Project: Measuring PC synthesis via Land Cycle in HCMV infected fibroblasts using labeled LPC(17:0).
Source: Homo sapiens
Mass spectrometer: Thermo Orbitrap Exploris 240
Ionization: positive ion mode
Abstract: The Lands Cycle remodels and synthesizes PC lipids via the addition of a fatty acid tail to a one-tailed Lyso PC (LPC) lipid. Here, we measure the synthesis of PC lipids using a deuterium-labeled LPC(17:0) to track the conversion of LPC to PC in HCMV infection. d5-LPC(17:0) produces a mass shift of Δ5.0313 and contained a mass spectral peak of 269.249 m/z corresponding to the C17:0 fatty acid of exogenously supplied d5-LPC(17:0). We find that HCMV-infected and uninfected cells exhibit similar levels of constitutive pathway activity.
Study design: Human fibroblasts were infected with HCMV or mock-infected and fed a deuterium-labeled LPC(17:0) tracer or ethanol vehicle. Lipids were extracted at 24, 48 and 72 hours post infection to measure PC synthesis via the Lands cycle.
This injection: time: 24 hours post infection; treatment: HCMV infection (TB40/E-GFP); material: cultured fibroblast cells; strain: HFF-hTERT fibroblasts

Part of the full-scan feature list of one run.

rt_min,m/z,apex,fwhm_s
12.40,922.8792,7.3e5,4
12.40,706.6497,4.0e5,4
12.40,976.8323,1.3e5,15
12.40,844.7439,1.2e5,4
12.40,341.2686,8.2e4,18
12.40,559.4929,7.3e4,14
12.40,811.7583,7.1e4,6
12.40,355.0699,7.1e4,28
12.42,914.8168,3.1e5,7
12.42,711.6051,1.2e5,6
12.42,514.3948,8.1e4,16
12.42,812.5413,8.1e4,17
12.43,1307.2344,3.4e5,4
12.43,1312.1899,3.2e5,4
12.43,791.7468,1.6e5,4
12.43,1558.3736,1.5e5,5
12.43,1063.8669,1.3e5,7
12.43,843.7408,1.2e5,11
12.43,879.7409,1.0e5,15
12.43,560.4788,9.4e4,14
12.43,565.5665,6.9e4,30
12.44,762.2187,1.3e5,35
12.45,661.5895,8.4e5,9
12.45,1010.9105,8.1e5,6
12.45,828.7592,6.1e5,5
12.45,958.8791,6.1e5,9
12.45,740.7242,4.7e5,9
12.45,931.7724,3.3e5,6
12.45,998.9101,2.0e5,18
12.45,656.6342,2.0e5,4
12.45,996.8960,1.8e5,5
12.45,1350.2051,1.4e5,4
12.45,969.8672,1.2e5,6
12.45,931.8355,1.1e5,5
12.45,975.7604,1.0e5,6
12.45,1300.1894,9.7e4,4
12.45,1060.9254,9.6e4,12
12.45,771.6758,8.2e4,4
12.45,1546.3730,7.2e4,4
12.45,856.7754,6.7e4,3
12.46,744.6654,8.3e5,5
12.46,749.6210,3.0e5,5
12.46,923.7459,2.9e5,6
12.46,802.7431,1.5e5,5
12.46,537.1657,8.4e4,13
12.46,786.7122,6.7e4,4
12.47,904.7451,7.4e4,5
12.48,869.7566,4.3e5,6
12.48,989.9207,4.2e5,6
12.48,383.3674,1.2e5,8
12.48,814.7429,9.3e4,4
12.49,764.7281,6.2e5,5
12.49,952.8325,6.1e5,6
12.49,1036.9263,3.8e5,5
12.49,736.6967,3.4e5,5
12.49,715.5789,2.3e5,5
12.49,721.6613,1.9e5,5
12.49,906.8504,1.8e5,4
12.49,750.7123,1.6e5,5
12.49,1376.2202,1.5e5,4
12.49,957.7874,1.5e5,6
12.49,1371.2649,1.4e5,3
12.49,940.8324,1.4e5,13
12.49,1338.2053,1.3e5,6
12.49,1024.9245,1.1e5,9
12.49,810.7549,1.0e5,11
12.49,1022.9107,1.0e5,7
12.49,767.5924,8.3e4,5
12.49,1333.2483,7.8e4,8
12.49,708.6651,6.2e4,3
12.50,649.5897,1.1e5,4
12.50,425.1741,7.9e4,168
12.52,1364.2202,6.4e4,4
12.53,941.8356,1.1e5,14
12.54,882.7911,8.9e4,6
12.54,1052.8645,7.3e4,16
12.55,974.9085,7.3e5,11
12.55,895.7734,2.4e5,6
12.55,1795.4844,6.5e4,4
12.56,760.5851,2.6e5,3
12.56,999.9140,1.2e5,17
12.56,786.6007,9.6e4,4
12.56,901.7250,6.9e4,20
12.57,788.6158,8.4e4,14
12.58,770.6810,4.0e5,5
12.58,775.6363,1.6e5,5
12.58,754.7428,1.4e5,4
12.58,670.6490,1.1e5,4
12.58,968.7698,9.8e4,11
12.59,854.7748,2.5e5,5
12.59,908.8631,2.4e5,6
12.59,978.8478,1.4e5,14
12.59,1317.1151,8.9e4,22
12.60,687.6051,8.1e5,9
12.60,766.7436,6.3e5,8
12.60,929.8356,6.3e5,11
12.60,894.8482,5.3e5,5
12.60,682.6498,4.9e5,8
12.60,933.7877,2.5e5,10
12.60,925.7445,9.0e4,5
12.60,703.5803,8.5e4,9
12.60,1523.3770,6.1e4,3
12.61,873.7311,2.3e5,4
12.64,1012.9262,5.7e5,14
12.64,916.8325,2.7e5,13
12.64,934.7912,1.7e5,15
12.64,240.2686,1.6e5,5
12.64,579.5347,8.0e4,8
12.65,790.7437,3.1e5,4
12.65,1000.9258,2.3e5,9
12.65,762.7123,1.7e5,4
12.65,663.6054,1.4e5,5
12.65,741.5945,1.3e5,4
12.65,748.6793,7.2e4,3
12.65,921.7878,6.5e4,11
12.65,1062.9418,6.4e4,9
12.68,966.8479,6.7e4,11
12.69,920.8639,8.1e5,6
12.69,899.7465,3.0e5,5
12.69,951.7606,1.1e5,5
12.69,277.1797,6.9e4,78
12.71,266.2843,6.9e4,4
12.72,950.9051,4.7e5,6
12.72,708.6657,1.2e5,5
12.72,1319.1273,7.3e4,13
12.72,1025.9296,6.5e4,20
12.73,954.8482,4.4e5,10
12.73,1038.9422,3.1e5,5
12.73,792.7585,1.2e5,4
12.73,959.8035,1.1e5,11
12.73,713.6208,9.7e4,5
12.73,709.6686,9.6e4,4
12.75,974.9108,7.3e5,8
12.75,746.6811,3.9e5,7
12.75,830.7748,2.3e5,8
12.75,751.6366,1.6e5,8
12.75,925.7614,1.2e5,8
12.75,1870.5005,6.1e4,3
12.76,946.8792,4.3e5,8
12.76,1563.4069,1.4e5,4
12.76,816.7570,7.0e4,5
12.77,1306.2383,9.4e4,3
12.77,977.7761,6.2e4,6
12.78,1328.2208,8.2e5,4
12.78,1323.2656,5.4e5,4
12.78,740.7280,4.2e5,4
12.78,712.6969,2.6e5,5
12.78,691.5790,1.7e5,6
12.78,726.7118,1.3e5,4
12.78,1065.8822,8.3e4,5
12.79,1407.3589,2.0e5,4
12.79,1562.4030,1.3e5,4
12.79,1980.8352,1.2e5,3
12.79,810.7907,1.2e5,5
12.79,894.8849,9.0e4,5
12.79,1366.3156,6.3e4,4
12.80,866.8172,4.9e5,9
12.81,871.7725,1.0e5,5
12.82,1014.9418,7.6e5,10
12.82,1354.2364,3.4e5,4
12.82,1349.2806,2.7e5,4
12.82,951.9134,2.4e5,9
12.82,1026.9421,1.2e5,6
12.82,769.6084,8.2e4,4
12.82,1433.3752,6.6e4,3
12.84,766.7437,5.1e5,5
12.84,1380.2520,3.3e5,4
12.84,942.8484,2.0e5,8
12.84,1375.2960,1.5e5,3
12.84,752.7281,1.5e5,6
12.84,1091.8972,7.1e4,4
12.84,710.6813,6.3e4,4
12.85,738.7125,2.9e5,6
12.85,935.8034,2.8e5,9
12.85,717.5948,2.1e5,4
12.86,841.7618,8.7e4,6
12.87,836.8064,1.8e5,6
12.87,734.6811,1.2e5,4
12.88,1015.9455,5.2e5,9
12.88,920.9003,2.0e5,6
12.88,842.7694,8.9e4,6
12.88,818.7748,8.4e4,5
12.88,1064.9574,6.7e4,13
12.89,892.8330,4.8e5,8
12.89,976.9247,3.8e5,10
12.89,856.7907,2.5e5,4
12.89,980.8635,2.1e5,20
12.90,772.6969,3.7e5,5
12.90,777.6522,1.6e5,5
12.92,867.7777,7.3e4,6
12.93,862.8221,1.2e5,7
12.93,689.6209,1.0e5,6
12.95,1002.9416,1.7e5,8
12.95,946.9161,1.2e5,6
12.96,722.6813,6.8e5,6
12.96,806.7751,6.3e5,6
12.96,727.6364,5.4e5,6
12.96,918.8487,2.4e5,8
12.96,792.7594,1.1e5,5
12.96,764.7284,7.8e4,6
